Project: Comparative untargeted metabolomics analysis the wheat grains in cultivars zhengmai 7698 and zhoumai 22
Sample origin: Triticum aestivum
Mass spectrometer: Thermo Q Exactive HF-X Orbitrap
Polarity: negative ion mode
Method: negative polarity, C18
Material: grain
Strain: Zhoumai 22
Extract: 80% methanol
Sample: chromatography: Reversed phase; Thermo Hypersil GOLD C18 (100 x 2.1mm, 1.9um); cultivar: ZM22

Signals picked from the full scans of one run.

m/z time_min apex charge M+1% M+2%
1443.586 9.59 2.2e6 1 50 -
942.614 9.59 1.8e6 - - -
598.289 9.59 1.7e6 1 29 -
584.357 9.59 1.4e6 - - -
666.277 9.59 1.3e6 - - -
770.498 9.60 1.7e6 1 57 -
397.135 9.61 1.9e6 - - -
323.259 9.61 1.6e6 - - -
491.322 9.61 1.3e6 - - -
948.255 9.62 6.1e6 - - -
680.620 9.62 5.5e6 - - -
1016.243 9.62 4.9e6 1 40 12
1084.230 9.62 3.1e6 1 40 18
677.375 9.62 2.8e6 1 37 -
457.332 9.62 2.5e6 1 25 -
522.284 9.62 2.3e6 1 33 -
626.573 9.62 2.2e6 1 38 -
1152.217 9.62 2.1e6 1 46 -
726.625 9.62 2.0e6 1 38 -
659.365 9.62 2.0e6 1 37 -
109.515 9.62 1.3e6 - - -
796.631 9.62 1.3e6 - - -
754.503 9.63 4.5e6 1 43 -
471.311 9.63 2.5e6 1 37 -
109.513 9.63 2.2e6 - - -
109.624 9.63 1.4e6 - - -
375.275 9.64 6.1e6 1 25 -
1039.578 9.64 1.9e6 1 73 -
417.338 9.64 1.3e6 - - -
1053.598 9.68 9.0e6 1 65 23
297.243 9.68 5.4e6 1 20 -
975.582 9.68 1.5e6 - - -
775.252 9.69 2.3e6 1 41 -
1122.588 9.69 1.4e6 - - -
639.277 9.70 8.8e6 1 27 7
321.204 9.71 6.6e6 1 17 -
447.252 9.71 4.2e6 1 29 -
597.305 9.71 3.6e6 1 26 -
707.264 9.71 3.2e6 1 29 -
525.167 9.71 2.4e6 1 26 -
661.142 9.71 1.8e6 - - -
593.154 9.71 1.8e6 - - -
729.130 9.71 1.6e6 1 33 -
1121.585 9.72 2.2e6 - - -
389.192 9.72 1.6e6 1 21 -
843.240 9.72 1.5e6 1 31 -
457.179 9.73 2.1e6 - - -
890.541 9.75 1.5e6 1 52 -
437.192 9.75 1.5e6 - - -
551.201 9.76 6.6e6 1 27 -
619.188 9.76 4.7e6 1 35 -
687.177 9.76 3.2e6 1 30 -
823.151 9.76 1.3e6 - - -
687.235 9.77 8.7e6 1 22 -
369.205 9.77 6.0e6 1 24 -
755.223 9.77 4.8e6 1 31 -
823.210 9.77 3.3e6 1 33 -
370.296 9.77 2.5e6 1 33 -
755.164 9.77 2.1e6 1 39 -
455.281 9.77 2.0e6 1 30 -
959.184 9.77 1.4e6 - - -
1027.171 9.77 1.3e6 - - -
130.943 9.78 6.0e6 - - -
554.516 9.78 4.8e6 1 38 -
477.224 9.78 3.1e6 1 29 -
891.196 9.78 2.2e6 1 35 -
546.281 9.78 1.7e6 - - -
395.220 9.79 5.6e6 1 25 -
634.334 9.79 5.2e6 1 33 -
353.248 9.79 2.6e6 1 23 -
702.321 9.79 2.6e6 1 44 -
770.309 9.79 2.1e6 - - -
152.995 9.80 3.7e6 - - -
600.521 9.80 3.5e6 1 45 -
631.494 9.80 2.1e6 1 40 -
460.304 9.80 2.1e6 - - -
441.301 9.81 6.7e6 1 40 -
367.264 9.81 2.3e6 1 30 -
352.286 9.81 1.5e6 - - -
271.228 9.82 4.2e6 1 18 -
299.259 9.82 2.4e6 - - -
583.494 9.82 2.1e6 1 36 -
454.927 9.82 1.8e6 - - -
1004.621 9.82 1.6e6 1 54 -
386.273 9.82 1.4e6 - - -
1423.885 9.82 1.3e6 1 88 -
311.259 9.83 9.1e6 1 22 -
459.312 9.83 6.9e6 1 28 -
816.621 9.83 5.6e6 1 53 16
445.405 9.83 5.5e6 1 37 -
337.311 9.83 5.4e6 1 26 -
281.248 9.83 4.6e6 1 21 38
465.340 9.83 2.8e6 1 35 -
657.889 9.83 2.7e6 - - -
589.426 9.83 2.5e6 1 38 -
459.348 9.83 2.5e6 1 45 -
721.503 9.83 2.2e6 1 39 -
786.843 9.83 2.1e6 1 27 -
446.377 9.83 1.4e6 - - -
299.223 9.83 1.4e6 - - -
805.580 9.83 1.3e6 - - -
313.275 9.84 7.8e6 1 23 -
446.906 9.84 6.1e6 - - -
265.148 9.84 5.7e6 - - -
650.868 9.84 4.7e6 - - -
697.482 9.84 4.1e6 1 43 -
381.337 9.84 3.2e6 - - -
802.562 9.84 2.5e6 - - -
303.200 9.84 2.1e6 - - -
227.201 9.84 2.0e6 - - -
743.543 9.84 1.8e6 1 55 -
438.298 9.84 1.7e6 - - -
817.515 9.84 1.6e6 - - -
795.561 9.84 1.4e6 - - -
415.322 9.84 1.3e6 - - -
495.310 9.84 1.3e6 - - -
769.558 9.84 1.3e6 - - -
758.867 9.84 1.3e6 - - -
326.270 9.85 2.4e6 - - -
493.372 9.85 2.3e6 1 41 -
221.620 9.85 1.3e6 - - -
387.290 9.86 7.0e6 1 34 -
455.317 9.86 6.8e6 1 39 -
417.338 9.86 2.8e6 1 31 -
283.264 9.86 2.1e6 - - -
411.326 9.86 1.8e6 1 41 -
521.913 9.87 3.9e6 - - -
293.179 9.87 3.2e6 - - -
343.265 9.87 3.2e6 1 26 -
928.835 9.87 2.5e6 - - -
793.548 9.87 2.3e6 1 51 -
838.544 9.87 2.1e6 - - -
362.941 9.87 2.0e6 - - -
353.306 9.87 1.6e6 - - -
792.861 9.88 8.4e6 1 16 -
401.291 9.88 6.9e6 1 23 -
514.893 9.88 6.3e6 - - -
435.252 9.88 1.7e6 - - -
221.627 9.88 1.4e6 - - -
371.220 9.89 7.9e6 1 27 -
609.558 9.89 1.3e6 - - -
130.943 9.90 9.2e6 - - -
443.317 9.90 7.0e6 1 30 -
582.881 9.90 5.9e6 - - -
860.848 9.90 4.2e6 - - -
149.009 9.90 3.3e6 - - -
718.855 9.90 3.1e6 1 27 -
329.270 9.90 2.9e6 - - -
313.079 9.90 2.1e6 - - -
646.857 9.90 1.7e6 - - -
726.625 9.90 1.7e6 - - -
562.898 9.90 1.6e6 - - -
714.846 9.90 1.5e6 - - -
690.879 9.90 1.4e6 - - -
996.822 9.90 1.4e6 - - -
165.040 9.91 5.5e6 - - -
317.951 9.91 4.3e6 - - -
442.894 9.91 2.3e6 - - -
374.907 9.91 2.2e6 - - -
510.881 9.91 2.2e6 - - -
318.952 9.91 1.7e6 - - -
494.911 9.91 1.6e6 - - -
426.923 9.91 1.4e6 - - -
552.500 9.91 6.2e6 1 39 -
409.332 9.91 1.7e6 - - -
297.047 9.91 1.5e6 - - -
309.205 9.92 4.7e6 1 16 -
411.348 9.92 3.7e6 1 28 -
578.869 9.92 2.2e6 - - -
598.505 9.92 1.7e6 - - -
522.914 9.92 1.6e6 - - -
710.630 9.92 1.6e6 1 51 -
386.940 9.92 1.5e6 - - -
513.167 9.92 1.4e6 - - -
630.886 9.92 1.4e6 - - -
354.301 9.93 6.4e6 1 23 -
471.311 9.93 3.8e6 - - -
701.485 9.93 2.0e6 1 50 -
664.625 9.93 1.7e6 - - -
755.146 9.94 7.9e6 1 25 -
680.620 9.94 6.9e6 1 46 -
457.296 9.94 5.8e6 1 35 -
823.133 9.94 5.5e6 1 29 -
891.120 9.94 2.6e6 - - -
613.153 9.94 2.1e6 - - -
959.107 9.94 1.7e6 - - -
681.140 9.94 1.5e6 - - -
749.128 9.94 1.4e6 - - -
921.393 9.95 4.5e6 1 51 -
419.353 9.95 3.8e6 1 32 -
989.379 9.95 2.8e6 - - -
801.569 9.95 2.0e6 - - -
1057.367 9.95 2.0e6 - - -
545.166 9.95 2.0e6 - - -
853.405 9.96 7.3e6 1 42 14
477.178 9.96 2.9e6 1 23 -
425.272 9.96 2.7e6 - - -
1155.627 9.96 2.6e6 1 68 29
410.194 9.96 1.8e6 - - -
1050.855 9.96 1.6e6 1 76 -
725.378 9.96 1.4e6 - - -
1223.613 9.96 1.4e6 - - -
393.213 9.96 1.4e6 - - -
1062.806 9.96 1.3e6 - - -
323.259 9.97 1.3e6 - - -
1219.843 9.97 1.3e6 1 100 -
379.158 9.98 9.2e6 1 23 -
429.301 9.98 5.5e6 1 25 -
325.275 9.98 4.9e6 1 20 -
668.620 9.98 4.5e6 1 45 -
279.478 9.98 3.3e6 - - -
643.426 9.98 3.2e6 1 45 -
283.228 9.98 2.3e6 - - -
711.414 9.98 2.1e6 1 55 -
1122.912 9.98 2.0e6 1 91 -
221.627 9.98 1.7e6 - - -
451.379 9.98 1.7e6 - - -
381.374 9.98 1.4e6 - - -
391.247 9.98 1.4e6 - - -
299.259 9.99 9.8e6 1 23 -
1000.737 9.99 8.8e6 1 64 25
455.317 9.99 7.7e6 1 31 -
977.741 9.99 7.1e6 1 38 -
1033.792 9.99 6.4e6 1 72 38
1253.886 9.99 4.7e6 1 89 33
814.642 9.99 4.5e6 1 53 -
1185.899 9.99 3.7e6 1 70 35
278.991 9.99 3.6e6 - - -
221.624 9.99 2.7e6 - - -
678.605 9.99 2.6e6 - - -
1389.859 9.99 2.1e6 1 82 45
1060.796 9.99 2.1e6 1 70 -
473.166 9.99 1.9e6 - - -
364.211 9.99 1.4e6 - - -
529.374 9.99 1.4e6 1 47 -
1137.752 9.99 1.4e6 1 52 -
1019.652 10.00 9.6e6 1 61 26
815.762 10.00 9.0e6 1 60 19
409.191 10.00 7.2e6 - - -
1087.639 10.00 5.3e6 1 55 27
337.192 10.00 4.5e6 1 34 31
1321.872 10.00 3.1e6 1 102 35
367.322 10.00 1.9e6 - - -
788.509 10.00 1.8e6 1 37 -
669.328 10.00 1.7e6 1 60 -
405.179 10.00 1.6e6 - - -
300.991 10.00 1.6e6 - - -
888.678 10.00 1.6e6 - - -
293.212 10.00 1.5e6 - - -
295.228 10.00 1.4e6 - - -
367.247 10.00 1.4e6 - - -
278.777 10.00 1.3e6 - - -
221.620 10.00 1.3e6 - - -
279.141 10.01 5.7e6 - - -
425.257 10.01 3.1e6 1 24 -
279.288 10.01 2.1e6 - - -
635.526 10.01 2.0e6 1 47 -
339.254 10.01 1.6e6 - - -
401.291 10.02 2.7e6 - - -
583.533 10.02 1.6e6 - - -
413.198 10.02 1.3e6 - - -
571.498 10.03 3.6e6 1 33 29
1135.740 10.03 2.1e6 1 67 -
535.521 10.03 2.0e6 - - -
1203.728 10.03 1.3e6 - - -
541.154 10.03 1.3e6 - - -
1007.590 10.06 3.0e6 1 65 33
990.383 10.06 1.3e6 - - -
313.275 10.07 3.3e6 1 20 -
665.292 10.07 1.6e6 1 33 -
494.325 10.08 1.7e6 - - -
554.346 10.10 3.1e6 - - -
329.249 10.10 2.4e6 1 22 -
806.496 10.11 5.7e6 1 55 -
592.363 10.11 2.8e6 1 39 -
971.506 10.11 2.1e6 - - -
874.484 10.11 2.0e6 1 47 -
927.522 10.11 1.7e6 1 58 31
532.341 10.12 1.3e6 - - -
485.348 10.13 1.5e6 1 30 -
1038.485 10.14 2.2e6 1 67 -
942.471 10.14 1.5e6 - - -
368.317 10.15 3.9e6 1 23 -
503.239 10.15 1.9e6 - - -
770.571 10.15 1.7e6 - - -
335.220 10.15 1.4e6 - - -
548.297 10.15 1.4e6 - - -
426.923 10.15 1.4e6 - - -
480.309 10.16 7.9e6 1 24 -
473.327 10.16 3.9e6 1 33 -
1105.468 10.16 2.8e6 - - -
267.233 10.16 2.7e6 1 17 -
439.285 10.16 1.6e6 1 33 -
402.301 10.16 1.3e6 - - -
369.280 10.17 5.8e6 1 26 -
514.893 10.17 4.2e6 1 13 -
1037.481 10.17 4.2e6 - - -
831.596 10.17 3.8e6 1 38 -
341.306 10.17 2.0e6 1 26 -
582.530 10.18 7.9e6 - - -
378.918 10.18 5.7e6 - - -
969.494 10.18 5.5e6 1 52 -
578.280 10.18 1.6e6 1 24 -
645.264 10.19 2.2e6 1 31 -
718.856 10.19 2.0e6 - - -
362.941 10.19 1.6e6 - - -
904.524 10.20 2.2e6 1 30 -
725.877 10.20 1.6e6 - - -
713.252 10.20 1.6e6 1 32 -
577.276 10.21 6.0e6 - - -
327.290 10.21 4.5e6 1 20 -
313.239 10.22 1.4e6 - - -
457.332 10.23 3.7e6 1 32 -
621.437 10.24 6.9e6 1 36 10
325.275 10.24 4.5e6 1 25 -
1173.456 10.24 1.8e6 - - -
562.898 10.24 1.4e6 - - -
522.915 10.24 1.4e6 - - -
397.332 10.25 2.9e6 1 32 -
928.835 10.26 2.4e6 1 22 -
758.867 10.26 1.4e6 - - -
792.861 10.27 6.7e6 - - -
446.906 10.27 4.2e6 - - -
582.881 10.27 3.7e6 - - -
510.881 10.27 2.5e6 - - -
690.879 10.27 1.5e6 - - -
996.823 10.27 1.4e6 - - -
1241.442 10.27 1.3e6 1 49 -
454.927 10.27 1.3e6 - - -
830.593 10.28 7.7e6 - - -
329.249 10.28 4.7e6 1 25 -
860.847 10.28 3.6e6 - - -
568.362 10.28 2.9e6 1 30 -
650.869 10.28 2.9e6 - - -
578.869 10.28 2.6e6 - - -
646.857 10.28 1.8e6 - - -
494.911 10.28 1.4e6 - - -
1106.471 10.28 1.3e6 - - -
305.249 10.30 3.7e6 1 23 -
423.252 10.30 2.5e6 1 26 -
567.352 10.30 2.2e6 - - -
499.364 10.31 7.6e6 1 31 5
343.285 10.31 4.0e6 1 21 -
443.317 10.31 2.8e6 1 36 -
551.336 10.31 1.7e6 1 29 -
367.246 10.32 3.6e6 1 17 -
355.322 10.32 2.2e6 1 22 -
579.330 10.34 5.8e6 1 33 -
453.179 10.34 2.3e6 1 22 -
521.166 10.34 1.5e6 1 23 -
479.374 10.34 1.3e6 - - -
711.505 10.35 1.7e6 - - -
355.158 10.36 6.3e6 1 26 -
457.332 10.36 6.1e6 1 29 -
419.353 10.36 3.3e6 1 32 -
1225.873 10.36 2.0e6 1 65 -
394.333 10.36 1.7e6 1 32 -
791.761 10.36 1.6e6 1 45 -
637.506 10.36 1.6e6 1 45 -
1293.862 10.36 1.5e6 1 66 27
413.343 10.36 1.5e6 1 40 -
477.395 10.37 7.6e6 1 34 6
385.191 10.37 6.0e6 - - -
805.405 10.37 6.0e6 1 42 10
947.653 10.37 5.2e6 1 55 19
301.238 10.37 5.1e6 1 18 -
879.666 10.37 4.3e6 1 59 17
873.393 10.37 4.0e6 1 42 15
1015.640 10.37 3.4e6 1 60 -
811.678 10.37 2.6e6 1 59 -
524.299 10.37 2.6e6 1 32 -
313.192 10.37 2.5e6 1 25 24
756.599 10.37 2.4e6 1 43 -
1083.627 10.37 2.4e6 1 59 17
687.630 10.37 1.9e6 - - -
1151.615 10.37 1.7e6 1 62 22
1157.886 10.37 1.7e6 1 66 -
595.425 10.37 1.6e6 1 42 -
726.626 10.37 1.6e6 1 44 -
381.337 10.37 1.6e6 - - -
473.436 10.37 1.5e6 - - -
688.634 10.37 1.5e6 - - -
941.380 10.39 2.6e6 1 43 -
345.280 10.40 4.9e6 1 22 -
1009.367 10.40 2.1e6 1 39 -
663.157 10.41 7.8e6 1 25 6
731.145 10.42 6.1e6 1 22 -
341.306 10.42 2.2e6 1 20 -
589.153 10.42 1.4e6 1 33 -
799.133 10.43 5.2e6 1 26 -
527.201 10.43 3.7e6 1 24 -
867.119 10.43 2.4e6 1 33 -
935.108 10.43 2.0e6 1 22 -
321.210 10.44 7.8e6 1 17 -
423.291 10.44 2.5e6 1 34 -
152.995 10.44 1.5e6 - - -
595.189 10.45 1.8e6 - - -
355.322 10.46 6.0e6 1 23 -
969.493 10.46 3.6e6 - - -
1037.481 10.46 2.9e6 - - -
